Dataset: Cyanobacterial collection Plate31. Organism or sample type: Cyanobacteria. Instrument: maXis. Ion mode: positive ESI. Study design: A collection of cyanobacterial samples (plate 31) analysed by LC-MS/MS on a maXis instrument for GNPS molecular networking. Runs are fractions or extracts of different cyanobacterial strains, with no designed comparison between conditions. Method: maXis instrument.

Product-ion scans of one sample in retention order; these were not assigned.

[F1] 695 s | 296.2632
46.042:23.7%; 95.006:20.9%; 95.124:23.2%; 116.152:28.8%; 139.138:28.8%; 142.146:48.0%; 156.829:31.6%; 159.033:100.0%; 161.837:22.6%; 182.235:27.7%; 184.960:29.9%; 224.278:22.6%; 227.048:26.6%; 288.218:22.6%

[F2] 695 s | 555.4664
94.108:36.9%; 133.155:54.6%; 165.194:35.4%; 179.159:45.4%; 183.193:45.4%; 318.376:38.5%; 331.400:38.5%; 336.381:53.8%; 389.045:35.4%; 508.766:90.0%; 509.759:49.2%; 521.313:36.9%; 552.666:61.5%; 553.660:100.0%

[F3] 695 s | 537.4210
59.937:51.1%; 142.183:55.5%; 296.187:65.5%; 311.143:54.4%; 336.266:56.6%; 337.085:60.0%; 376.436:55.5%; 381.987:62.2%; 400.419:60.0%; 488.090:54.4%; 507.538:56.6%; 534.643:68.9%; 535.639:76.7%; 535.673:100.0%

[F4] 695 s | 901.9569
227.046:43.6%; 494.747:20.7%; 508.753:19.6%; 508.794:100.0%; 509.788:32.2%; 510.773:22.5%; 537.485:20.0%; 563.497:24.6%; 567.125:21.8%; 591.493:30.7%; 626.488:24.6%; 649.728:20.4%; 658.030:18.9%; 901.964:67.5%

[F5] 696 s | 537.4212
146.173:38.0%; 197.214:38.9%; 198.945:36.4%; 215.257:40.5%; 239.003:38.9%; 262.783:37.2%; 318.376:55.4%; 326.889:37.2%; 406.023:38.9%; 448.085:43.0%; 469.514:42.1%; 534.643:100.0%; 535.561:47.1%; 535.649:52.1%

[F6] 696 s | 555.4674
79.001:41.1%; 95.124:44.3%; 196.198:41.1%; 215.222:38.7%; 239.262:39.5%; 334.407:40.3%; 362.402:41.9%; 495.356:40.3%; 501.083:42.7%; 508.763:77.4%; 509.758:100.0%; 535.433:49.2%; 553.649:49.2%; 553.677:88.7%

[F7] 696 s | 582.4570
109.148:19.6%; 121.154:22.0%; 124.127:19.2%; 131.141:19.2%; 156.159:36.1%; 159.031:34.5%; 188.225:21.6%; 227.218:19.2%; 332.394:100.0%; 333.397:35.7%; 380.077:27.1%; 448.084:21.6%; 484.552:20.4%; 580.831:22.0%

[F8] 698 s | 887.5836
227.051:16.6%; 431.102:15.3%; 494.773:100.0%; 495.774:40.1%; 548.448:12.6%; 549.482:17.8%; 591.501:27.6%; 592.517:15.6%; 607.552:11.6%; 608.525:11.6%; 609.530:49.3%; 610.523:16.3%; 823.991:14.5%; 869.933:14.5%

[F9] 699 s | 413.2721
131.124:90.6%; 134.153:100.0%; 136.171:81.1%; 147.177:88.7%; 155.014:90.6%; 156.126:83.0%; 249.023:100.0%; 301.267:75.5%; 302.269:73.6%; 360.825:77.4%; 372.404:79.3%; 383.725:83.0%; 411.304:75.5%; 411.482:90.6%

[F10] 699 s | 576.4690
95.120:29.0%; 145.160:30.9%; 264.266:30.3%; 317.341:30.9%; 360.437:100.0%; 361.433:54.3%; 363.431:30.3%; 463.110:36.4%; 540.749:29.6%; 573.628:37.7%; 573.674:45.1%; 573.721:33.9%; 574.703:53.1%; 574.780:51.9%

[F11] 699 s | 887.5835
227.046:13.9%; 227.186:10.2%; 494.769:100.0%; 495.773:57.0%; 496.770:10.1%; 591.510:16.0%; 592.507:20.9%; 608.509:10.5%; 608.545:17.5%; 609.524:20.9%; 610.524:17.2%; 635.737:9.3%; 871.980:9.8%; 885.473:11.9%

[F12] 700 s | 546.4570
170.186:46.2%; 214.843:40.0%; 243.025:40.0%; 244.045:36.2%; 284.735:43.8%; 318.373:100.0%; 319.378:54.6%; 355.396:39.2%; 361.445:39.2%; 449.535:48.5%; 508.759:49.2%; 533.823:37.7%; 544.660:62.3%; 544.717:63.1%

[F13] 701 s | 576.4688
139.156:21.4%; 178.154:21.4%; 227.051:17.6%; 237.753:18.5%; 247.282:19.3%; 259.959:19.7%; 279.349:20.2%; 360.436:100.0%; 361.437:43.7%; 388.065:18.1%; 395.215:21.0%; 450.305:22.7%; 573.653:46.2%; 574.640:26.5%

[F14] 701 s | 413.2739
171.078:47.8%; 255.097:38.9%; 301.268:66.7%; 302.258:43.3%; 333.270:44.4%; 336.385:70.0%; 343.264:41.1%; 343.360:46.6%; 359.389:54.4%; 366.008:43.3%; 371.307:100.0%; 410.416:72.2%

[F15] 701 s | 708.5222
383.300:17.1%; 431.462:18.7%; 439.384:33.3%; 440.391:16.2%; 495.470:100.0%; 496.471:37.6%; 551.557:47.4%; 552.565:20.0%; 607.633:46.0%; 608.641:25.0%; 663.723:67.7%; 664.717:48.1%; 665.734:24.4%; 705.810:34.9%

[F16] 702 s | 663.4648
226.999:24.3%; 296.317:18.8%; 383.221:13.3%; 439.291:75.0%; 440.300:41.1%; 495.370:100.0%; 496.375:29.5%; 499.019:13.8%; 551.440:27.6%; 607.518:43.1%; 608.524:15.1%; 609.513:16.2%; 661.588:19.7%; 661.604:21.9%

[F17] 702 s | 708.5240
226.997:17.7%; 431.365:47.5%; 432.363:17.9%; 439.296:42.0%; 440.298:28.2%; 495.367:86.4%; 496.369:49.4%; 551.443:82.3%; 552.453:35.6%; 607.513:45.6%; 663.594:100.0%; 664.596:48.2%; 705.628:37.5%; 705.678:23.6%

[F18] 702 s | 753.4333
136.134:8.3%; 172.152:7.4%; 425.369:7.6%; 488.484:9.0%; 583.559:7.3%; 605.489:8.4%; 647.440:8.1%; 685.576:100.0%; 686.585:69.4%; 686.713:7.4%; 687.578:22.8%; 709.546:7.4%; 711.523:15.0%; 751.705:7.7%

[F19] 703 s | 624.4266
168.102:8.8%; 216.913:9.3%; 249.181:11.6%; 301.215:34.7%; 308.248:14.3%; 330.235:12.7%; 340.361:24.1%; 341.194:9.5%; 358.356:13.0%; 428.313:100.0%; 429.317:22.7%; 581.480:9.7%; 583.471:17.1%; 622.466:13.2%

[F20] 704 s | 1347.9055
462.808:2.6%; 620.069:2.9%; 678.158:3.2%; 683.481:2.7%; 685.282:2.7%; 685.435:100.0%; 685.623:3.4%; 685.756:2.7%; 686.443:46.6%; 686.515:2.9%; 687.438:10.2%; 688.450:3.3%; 689.447:2.8%; 813.252:2.7%

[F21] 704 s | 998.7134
207.127:6.6%; 221.152:6.6%; 333.256:7.7%; 335.178:9.3%; 336.252:100.0%; 336.330:7.4%; 337.210:7.3%; 337.254:34.3%; 338.250:10.1%; 494.569:8.4%; 685.437:31.5%; 686.441:18.8%; 687.443:7.6%; 998.713:8.8%

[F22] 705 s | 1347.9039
227.000:2.8%; 500.003:2.8%; 545.454:3.3%; 663.592:4.3%; 664.591:2.5%; 681.580:2.5%; 684.384:2.6%; 685.428:2.7%; 685.580:100.0%; 686.420:2.7%; 686.583:42.2%; 687.591:16.1%; 687.664:3.1%; 907.002:2.6%

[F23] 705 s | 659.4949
122.124:10.1%; 334.304:19.9%; 350.306:14.6%; 383.219:9.2%; 400.467:9.2%; 439.298:72.4%; 440.301:17.8%; 494.712:9.2%; 495.370:100.0%; 551.457:11.0%; 607.512:22.8%; 637.971:12.5%; 657.547:10.4%; 657.673:14.0%

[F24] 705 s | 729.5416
685.580:100.0%; 686.584:53.0%; 687.589:21.4%; 688.591:4.0%

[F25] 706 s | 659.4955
108.111:27.3%; 118.143:40.5%; 196.137:28.2%; 257.281:32.7%; 271.947:25.9%; 334.306:55.0%; 340.710:23.2%; 439.295:78.7%; 440.294:67.8%; 495.367:100.0%; 551.435:46.8%; 607.522:89.1%; 656.405:23.2%; 657.681:36.8%

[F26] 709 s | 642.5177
249.248:32.3%; 263.275:100.0%; 318.371:66.6%; 323.379:21.4%; 336.396:43.2%; 347.285:22.2%; 350.379:79.9%; 371.317:26.2%; 374.388:50.0%; 572.637:35.5%; 626.779:37.1%; 639.764:26.2%; 640.746:47.6%; 640.787:31.0%

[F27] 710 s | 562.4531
108.126:11.5%; 228.134:12.2%; 312.374:11.7%; 336.402:16.5%; 346.418:100.0%; 347.424:20.0%; 431.110:13.1%; 474.197:14.7%; 537.675:11.9%; 559.612:14.7%; 559.710:15.8%; 559.745:17.9%; 559.811:19.5%; 560.609:11.9%

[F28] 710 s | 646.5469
262.261:14.5%; 263.272:100.0%; 264.283:15.9%; 273.260:16.2%; 318.373:22.8%; 319.380:24.3%; 336.394:42.2%; 350.382:61.5%; 375.398:17.6%; 527.657:18.1%; 642.780:19.9%; 643.669:16.2%; 643.796:53.9%; 644.798:49.5%

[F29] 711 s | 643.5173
227.050:26.3%; 263.272:100.0%; 264.275:29.5%; 317.379:22.4%; 318.377:56.6%; 330.381:27.1%; 336.396:30.7%; 350.379:74.3%; 351.383:18.3%; 353.429:17.7%; 374.386:26.0%; 445.526:20.4%; 640.764:25.1%; 641.740:18.3%

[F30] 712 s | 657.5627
263.234:38.4%; 263.277:40.4%; 318.378:39.4%; 320.385:48.0%; 332.395:68.7%; 334.375:33.3%; 360.437:68.7%; 532.732:34.8%; 540.685:39.9%; 558.712:100.0%; 560.664:34.3%; 584.620:38.9%; 584.711:86.3%; 585.705:65.7%
